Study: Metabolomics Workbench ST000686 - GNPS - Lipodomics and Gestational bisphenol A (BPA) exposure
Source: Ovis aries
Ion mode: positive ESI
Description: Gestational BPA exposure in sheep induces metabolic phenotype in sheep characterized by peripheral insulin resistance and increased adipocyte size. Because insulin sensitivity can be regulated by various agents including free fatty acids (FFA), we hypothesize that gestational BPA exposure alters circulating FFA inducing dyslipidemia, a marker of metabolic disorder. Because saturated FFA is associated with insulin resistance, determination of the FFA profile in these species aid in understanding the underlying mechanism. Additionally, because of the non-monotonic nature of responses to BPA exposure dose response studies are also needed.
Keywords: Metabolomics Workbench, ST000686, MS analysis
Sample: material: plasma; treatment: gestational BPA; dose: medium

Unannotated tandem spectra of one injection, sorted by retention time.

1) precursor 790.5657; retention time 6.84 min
124.9985:1;
146.9812:1;
184.0728:12;
478.3297:1;
504.3398:1;
585.5231:1;
605.5518:1;
607.5023:4;
731.4971:20;
760.5846:3;
788.0314:1;
790.5697:100

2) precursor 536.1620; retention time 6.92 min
147.0650:13;
149.0443:6;
221.0832:7;
223.0637:4;
265.0184:3;
281.0504:92;
299.0610:18;
326.9648:14;
341.0174:11;
415.0357:25;
503.1055:35;
519.1369:30;
536.1639:100

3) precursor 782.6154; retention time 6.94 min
146.9815:15;
184.0729:36;
577.5178:25;
599.5002:72;
723.4924:100;
780.0490:5

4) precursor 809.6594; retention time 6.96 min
146.9810:4;
184.0727:100;
185.0758:6;
604.5355:7;
625.5125:4;
626.5172:26;
749.5066:3;
750.5093:35

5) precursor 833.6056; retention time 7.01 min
146.9811:5;
184.0722:4;
628.5356:7;
649.5143:13;
650.5186:92;
773.5062:8;
774.5105:100

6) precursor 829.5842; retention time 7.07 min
184.0724:27;
465.3427:2;
502.3271:1;
506.3572:9;
507.3636:2;
526.3262:8;
527.3369:1;
550.3251:1;
603.5293:1;
625.5109:2;
627.5300:2;
687.4363:4;
687.9393:2;
688.2640:1;
758.6104:1;
769.4831:1;
770.5113:5;
789.4714:1;
811.5983:2;
811.6658:3;
826.8984:1;
829.5723:100

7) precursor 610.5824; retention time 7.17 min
59.0624:19;
255.2312:2;
264.2638:1;
283.2615:8;
311.2924:4;
504.5105:1;
516.5225:1;
534.5214:2;
574.5106:11;
608.6118:3;
610.5817:100

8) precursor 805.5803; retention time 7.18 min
86.0974:1;
184.0733:2;
502.3278:5;
503.3269:1;
504.3072:1;
504.3432:1;
506.3587:5;
603.5345:2;
604.5355:1;
622.4965:1;
663.4355:2;
663.9355:1;
664.2733:1;
665.4500:1;
734.5948:1;
746.5160:6;
747.6107:1;
765.4695:1;
802.9726:1;
805.5714:100

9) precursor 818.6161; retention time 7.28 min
184.0730:22;
185.0755:1;
465.3442:1;
466.3480:1;
635.5329:1;
758.4999:3;
759.5248:6;
800.6722:1;
818.6043:100

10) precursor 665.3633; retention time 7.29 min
159.0796:3;
215.1422:6;
271.2040:7;
279.1132:8;
297.1237:4;
335.1765:8;
353.1876:4;
361.0944:3;
437.1265:3;
493.1885:7;
511.2005:5;
549.2504:15;
567.2619:61;
605.3126:94;
623.3240:40;
665.3717:100

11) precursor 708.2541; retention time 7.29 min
611.1716:3;
651.2057:8;
667.2345:100;
708.2603:63

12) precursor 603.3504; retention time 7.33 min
71.0853:5;
81.0710:17;
271.2060:9;
279.1086:46;
287.2344:33;
299.2552:19;
585.5518:100

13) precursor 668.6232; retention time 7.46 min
283.2617:14;
311.2931:16;
369.3506:1;
370.3530:1;
668.6161:100

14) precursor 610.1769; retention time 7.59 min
147.0655:2;
221.0834:11;
263.2343:2;
266.9984:10;
281.0508:11;
285.0085:2;
299.0611:2;
311.2566:6;
313.2728:33;
326.9634:2;
337.2725:28;
339.2895:10;
355.0691:51;
371.1002:2;
400.9844:8;
415.0361:4;
489.0570:3;
575.5012:69;
577.1218:2;
593.5116:5;
610.1821:100

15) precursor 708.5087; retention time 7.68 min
439.2025:4;
495.2644:17;
551.3267:26;
607.3868:37;
663.4498:60;
667.2190:2;
667.2463:3;
685.4269:5;
685.4423:2;
685.4539:2;
708.5073:100

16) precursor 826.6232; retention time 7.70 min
162.9545:3;
184.0722:27;
185.0742:2;
605.5511:1;
621.5756:1;
638.5833:5;
643.5027:1;
643.5577:4;
762.5762:4;
767.4948:25;
767.5429:6;
808.5798:2;
821.6471:2;
823.9047:1;
826.6230:100

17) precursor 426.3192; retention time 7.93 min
93.0740:1;
136.9313:1;
162.9454:12;
163.9538:1;
180.9555:1;
184.0700:1;
222.0221:5;
240.0289:2;
264.2683:15;
265.2725:2;
285.1873:2;
321.2098:1;
370.2549:1;
374.3745:2;
396.7783:1;
404.3194:2;
405.7931:2;
417.3120:16;
417.3374:3;
417.8121:3;
422.3289:1;
426.3173:100

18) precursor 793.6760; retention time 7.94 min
184.0715:1;
265.2708:1;
370.3501:1;
580.5976:1;
604.6030:1;
607.5565:1;
610.6100:8;
613.6094:1;
734.5167:2;
734.6017:16;
791.1399:1;
793.6705:100

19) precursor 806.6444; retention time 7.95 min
100.1128:1;
184.0730:5;
311.3002:1;
387.2888:1;
504.8401:1;
586.5883:1;
604.6009:2;
623.4992:2;
623.6039:1;
727.5677:1;
747.4921:3;
747.5320:1;
747.6065:1;
777.1031:1;
777.6107:1;
802.6381:1;
804.0411:1;
804.0645:1;
806.6443:100

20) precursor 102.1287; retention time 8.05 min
58.0675:10;
60.0467:52;
60.0835:36;
74.0980:5;
102.1284:100

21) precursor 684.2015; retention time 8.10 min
73.0469:1;
147.0651:1;
207.0305:3;
221.0829:4;
223.0630:1;
225.0404:1;
239.0968:2;
266.9973:2;
281.0504:3;
295.1023:2;
341.0179:19;
355.0692:14;
359.0269:4;
400.9837:3;
415.0348:1;
429.0884:26;
445.1112:1;
563.0844:1;
651.1474:2;
666.6400:5;
681.9922:2;
684.1990:100

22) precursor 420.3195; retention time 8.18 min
79.0566:1;
86.0972:1;
118.9210:3;
136.9302:4;
162.9446:16;
180.9553:5;
184.0726:3;
222.0162:4;
240.0289:5;
256.9992:2;
264.2640:10;
276.1679:1;
313.0040:7;
325.0345:5;
338.9643:2;
362.3717:2;
385.3424:2;
390.7832:2;
403.1475:2;
411.3109:22;
411.8143:12;
420.3155:100

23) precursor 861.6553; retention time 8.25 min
184.0723:7;
522.8409:2;
542.3202:1;
594.2950:1;
601.3998:1;
640.5966:2;
678.5463:2;
678.6147:3;
699.6675:1;
764.5885:6;
765.5851:1;
801.6751:1;
802.1078:2;
802.5443:3;
802.6088:7;
803.6879:1;
823.6629:12;
824.6665:4;
831.6436:9;
832.1470:7;
858.8466:1;
861.6653:100

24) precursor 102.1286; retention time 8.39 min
57.0715:2;
58.0670:15;
60.0467:35;
60.0832:40;
72.0818:2;
74.0977:7;
102.1287:100

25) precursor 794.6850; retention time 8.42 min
88.1161:1;
146.9826:1;
184.0724:5;
252.2677:1;
264.2687:12;
282.2766:1;
307.2979:1;
444.3311:1;
602.6233:1;
605.5529:2;
611.5037:1;
611.5410:2;
614.6225:6;
616.6385:2;
632.6264:2;
734.5449:1;
735.5265:12;
735.6050:1;
759.3674:1;
794.6828:100

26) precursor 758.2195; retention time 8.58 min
147.0638:2;
149.0432:1;
184.0722:7;
207.0302:1;
221.0826:3;
225.0414:1;
239.0923:1;
266.9968:1;
281.0495:16;
295.1022:1;
299.0599:3;
326.9633:1;
341.0165:7;
355.0681:6;
359.0275:1;
369.1214:1;
415.0345:5;
429.0874:9;
475.0001:1;
503.1055:13;
741.1954:1;
758.2195:100

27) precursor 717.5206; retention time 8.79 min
184.0717:8;
349.2303:1;
544.3484:1;
609.2599:1;
610.2607:1;
628.2638:1;
685.6028:1;
715.2469:1;
717.5178:100

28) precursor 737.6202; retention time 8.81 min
59.0623:6;
178.9990:1;
369.3510:1;
411.2838:1;
431.2788:1;
432.2835:1;
549.4741:1;
579.5301:1;
632.6256:1;
635.3578:1;
638.6437:1;
677.4348:1;
678.5778:1;
701.5703:1;
702.5674:3;
719.5868:1;
720.5090:2;
720.5779:2;
720.6008:1;
720.6981:1;
735.2311:2;
737.6132:100

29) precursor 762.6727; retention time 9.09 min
83.0855:2;
100.1116:18;
184.0719:59;
185.0741:4;
186.0755:2;
315.1598:3;
316.1677:3;
333.1714:7;
334.1738:2;
369.3492:4;
702.5167:2;
744.6493:2;
760.1446:5;
762.6714:100

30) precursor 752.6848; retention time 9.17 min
88.0764:79;
88.1130:71;
367.3347:11;
369.3500:100;
647.5722:13;
734.6415:32
